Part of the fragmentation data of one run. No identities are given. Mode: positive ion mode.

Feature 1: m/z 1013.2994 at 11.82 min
- 567.0831 [575]
- 535.1559 [565]
- 503.1309 [832]
- 503.0905 [961]
- 445.1161 [723]
- 431.0566 [832]
- 430.0817 [644]
- 429.0892 [3508]
- 417.0326 [654]
- 415.0384 [922]
- 374.0785 [1338]
- 373.0827 [2151]
- 372.1033 [1169]
- 371.1110 [1684]
- 362.0177 [634]
- 360.9931 [793]
- 360.0245 [2536]
- 359.0238 [4895]
- 357.0609 [1080]
- 356.0712 [3518]
- 355.9949 [654]
- 355.0680 [9999]
- 341.0274 [1338]
- 300.0624 [1219]
- 299.0631 [5678]
- 298.0793 [575]
- 297.0764 [1100]
- 285.0106 [3508]
- 268.9828 [664]
- 257.0778 [555]
- 239.0873 [2795]
- 238.0772 [1764]
- 237.0790 [8046]
- 223.0633 [1833]
- 181.0660 [892]
- 167.0567 [2844]

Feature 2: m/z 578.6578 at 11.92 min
- 578.6563 [9999]
- 576.6342 [427]
- 576.4202 [265]
- 352.3922 [238]
- 340.3969 [447]
- 338.3874 [245]
- 324.3656 [490]
- 322.3532 [374]
- 301.3293 [934]
- 300.3239 [5288]
- 296.3325 [447]
- 296.2794 [212]
- 284.3331 [447]
- 282.3163 [940]
- 270.3106 [281]
- 268.3196 [222]
- 239.2442 [265]

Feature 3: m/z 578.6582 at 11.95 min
- 578.6566 [9999]
- 576.6434 [470]
- 562.6378 [416]
- 445.3064 [188]
- 352.3909 [188]
- 338.3765 [340]
- 326.3724 [234]
- 324.3556 [438]
- 301.3327 [231]
- 300.3256 [3828]
- 300.2717 [204]
- 296.3277 [359]
- 295.2950 [163]
- 283.3227 [272]
- 282.3178 [606]
- 270.3186 [536]
- 268.2999 [742]
- 243.0650 [155]
- 207.0714 [217]
- 199.0781 [158]
- 199.0329 [171]
- 156.1726 [160]
- 125.1335 [193]

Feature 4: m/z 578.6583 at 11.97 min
- 578.6607 [9999]
- 576.6412 [391]
- 575.5667 [212]
- 384.4241 [261]
- 352.3917 [532]
- 338.3815 [228]
- 328.3560 [339]
- 324.3561 [331]
- 301.3272 [652]
- 300.3273 [4755]
- 296.3250 [492]
- 295.2964 [193]
- 292.1320 [201]
- 284.3142 [217]
- 282.3181 [492]
- 270.3161 [356]
- 268.3034 [511]
- 97.1009 [198]

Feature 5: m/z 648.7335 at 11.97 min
- 648.7340 [9999]
- 646.7227 [520]
- 610.9781 [260]
- 592.6743 [248]
- 564.9904 [248]
- 444.1595 [256]
- 435.0323 [220]
- 356.3914 [272]
- 353.2111 [248]
- 340.3838 [309]
- 328.3600 [415]
- 328.3212 [394]
- 286.9871 [268]
- 255.0567 [244]
- 190.0397 [232]
- 175.9524 [293]
- 141.1335 [220]
- 117.9638 [423]

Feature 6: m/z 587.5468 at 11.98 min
- 587.5439 [9999]
- 585.5012 [449]
- 451.0021 [474]
- 361.0061 [599]
- 343.2263 [482]
- 340.3881 [923]
- 282.3160 [466]
- 251.0202 [499]
- 207.0967 [449]
- 175.0011 [558]
- 119.9770 [682]

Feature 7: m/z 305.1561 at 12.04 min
- 305.1584 [9999]
- 219.1492 [503]

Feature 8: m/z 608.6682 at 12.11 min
- 608.6672 [9999]
- 606.6582 [5966]
- 606.5786 [613]
- 606.4503 [570]
- 605.6820 [630]
- 590.6434 [743]
- 511.5237 [501]
- 468.3024 [587]
- 410.7618 [518]
- 399.1595 [561]
- 375.1016 [484]
- 370.4066 [1001]
- 356.3523 [527]
- 355.3727 [691]
- 353.3939 [1001]
- 352.3911 [4663]
- 349.0073 [484]
- 346.9721 [527]
- 340.3904 [1899]
- 338.3773 [812]
- 337.0218 [492]
- 329.3488 [510]
- 324.3256 [570]
- 323.3287 [1001]
- 310.3040 [587]
- 305.1299 [527]
- 300.3236 [1433]
- 298.3449 [622]
- 297.3286 [1218]
- 296.3285 [3366]
- 285.3016 [1304]
- 284.2956 [1235]
- 282.3175 [596]
- 267.2675 [2866]
- 208.8959 [708]
- 184.9774 [484]

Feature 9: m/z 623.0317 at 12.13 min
- 623.0314 [9999]
- 620.7049 [9907]
- 558.0184 [3428]
- 541.0090 [1402]
- 540.0059 [9834]
- 493.9944 [442]
- 478.9818 [537]
- 477.9903 [3828]
- 476.9936 [420]
- 475.9973 [2631]
- 457.9808 [542]
- 455.9844 [2061]
- 435.9802 [515]
- 416.9690 [600]
- 415.9723 [1099]
- 413.9741 [1489]
- 393.9695 [3580]
- 373.9602 [670]
- 371.9700 [435]
- 353.9545 [692]
- 351.9569 [1012]
- 349.9653 [517]
- 333.9454 [752]
- 331.9508 [974]
- 329.9570 [467]
- 300.3254 [2874]
- 292.9242 [472]
- 291.9414 [597]
- 290.9267 [650]
- 287.9483 [674]
- 282.2731 [402]
- 269.9380 [560]
- 245.9386 [535]

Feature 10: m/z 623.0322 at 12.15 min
- 623.0308 [9470]
- 620.7027 [4115]
- 602.0198 [407]
- 559.0213 [443]
- 558.0161 [3042]
- 541.0089 [1751]
- 540.0042 [9999]
- 478.9870 [436]
- 477.9914 [3133]
- 475.9923 [2560]
- 457.9813 [520]
- 455.9854 [2422]
- 416.9562 [470]
- 415.9725 [1200]
- 413.9735 [1461]
- 394.9682 [449]
- 393.9692 [1905]
- 373.9621 [407]
- 353.9547 [811]
- 351.9587 [950]
- 333.9504 [609]
- 331.9531 [1166]
- 300.3232 [827]
- 291.9357 [431]
- 290.9242 [498]
- 289.9438 [583]
- 288.9304 [486]
- 287.9480 [842]
- 274.9272 [540]
- 269.9399 [430]
- 168.0036 [520]
- 125.9910 [518]

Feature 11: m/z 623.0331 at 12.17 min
- 623.0330 [9999]
- 620.7020 [2880]
- 558.0178 [2742]
- 541.0109 [1273]
- 540.0076 [9351]
- 478.9868 [507]
- 477.9873 [3589]
- 475.9935 [2279]
- 457.9776 [468]
- 455.9859 [2675]
- 415.9705 [1276]
- 413.9741 [1428]
- 395.9678 [398]
- 393.9719 [2143]
- 373.9599 [817]
- 353.9568 [473]
- 351.9646 [833]
- 333.9513 [732]
- 331.9542 [901]
- 329.9542 [610]
- 309.9487 [458]
- 291.9364 [564]
- 290.9271 [618]
- 289.9440 [668]
- 287.9483 [889]
- 269.9341 [389]
- 267.9388 [409]
- 248.9806 [396]
- 226.9517 [551]

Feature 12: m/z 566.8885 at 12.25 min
- 564.6415 [9999]
- 226.9504 [1470]
- 158.9624 [995]

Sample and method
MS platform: maXis
Sample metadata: method: C18 reverse phase, ESI positive, maXis Q-TOF; run type: blank
Data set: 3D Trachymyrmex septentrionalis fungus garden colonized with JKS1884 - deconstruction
